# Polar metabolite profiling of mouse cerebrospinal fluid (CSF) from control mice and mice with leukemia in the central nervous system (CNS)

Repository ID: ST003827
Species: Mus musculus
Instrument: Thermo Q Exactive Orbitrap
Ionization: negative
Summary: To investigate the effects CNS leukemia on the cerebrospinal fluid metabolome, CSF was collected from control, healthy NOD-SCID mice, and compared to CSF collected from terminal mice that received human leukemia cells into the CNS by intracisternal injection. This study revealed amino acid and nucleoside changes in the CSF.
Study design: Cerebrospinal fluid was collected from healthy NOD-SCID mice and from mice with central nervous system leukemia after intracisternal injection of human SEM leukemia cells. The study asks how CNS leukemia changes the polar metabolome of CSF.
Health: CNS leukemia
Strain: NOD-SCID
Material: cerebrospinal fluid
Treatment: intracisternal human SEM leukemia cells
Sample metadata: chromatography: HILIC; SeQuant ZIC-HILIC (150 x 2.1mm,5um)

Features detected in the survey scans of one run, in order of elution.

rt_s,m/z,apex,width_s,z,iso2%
195,533.992,4.3e6,16,-,-
195,162.903,5.6e6,11,-,-
195,164.900,3.8e6,11,-,-
195,491.885,9.2e5,28,-,-
195,149.994,8.6e5,59,-,-
195,125.024,8.0e5,30,-,-
195,166.897,7.2e5,10,-,-
195,169.014,7.1e5,18,-,-
195,522.854,6.7e5,18,-,-
195,286.920,5.4e5,16,-,-
195,126.020,5.0e5,16,-,-
195,354.030,4.9e5,13,-,-
195,118.059,4.8e5,16,-,-
197,198.041,2.7e6,18,-,-
197,259.046,2.4e6,18,1,-
197,126.968,2.3e6,10,-,-
197,209.057,2.3e6,27,-,-
197,154.015,2.3e6,19,-,-
197,253.047,1.6e6,25,-,-
197,180.996,9.9e5,59,-,-
197,287.041,9.4e5,26,-,-
197,124.003,7.2e5,62,-,-
197,255.051,7.0e5,20,-,-
197,133.995,6.5e5,27,-,-
197,449.012,6.2e5,23,-,-
197,131.035,6.0e5,19,-,-
197,251.067,5.3e5,16,-,-
198,492.877,1.2e6,33,-,-
198,179.989,1.0e6,62,-,-
198,147.066,9.4e5,16,-,-
198,121.983,7.5e5,65,-,-
198,177.997,6.8e5,33,-,-
198,170.046,6.3e5,13,-,-
198,196.062,5.6e5,18,-,-
200,490.882,4.6e6,37,-,-
200,171.030,1.5e6,17,-,-
200,199.025,1.4e6,25,-,-
200,378.989,8.3e5,20,-,-
200,393.990,7.7e5,34,-,-
200,149.000,6.6e5,8,-,-
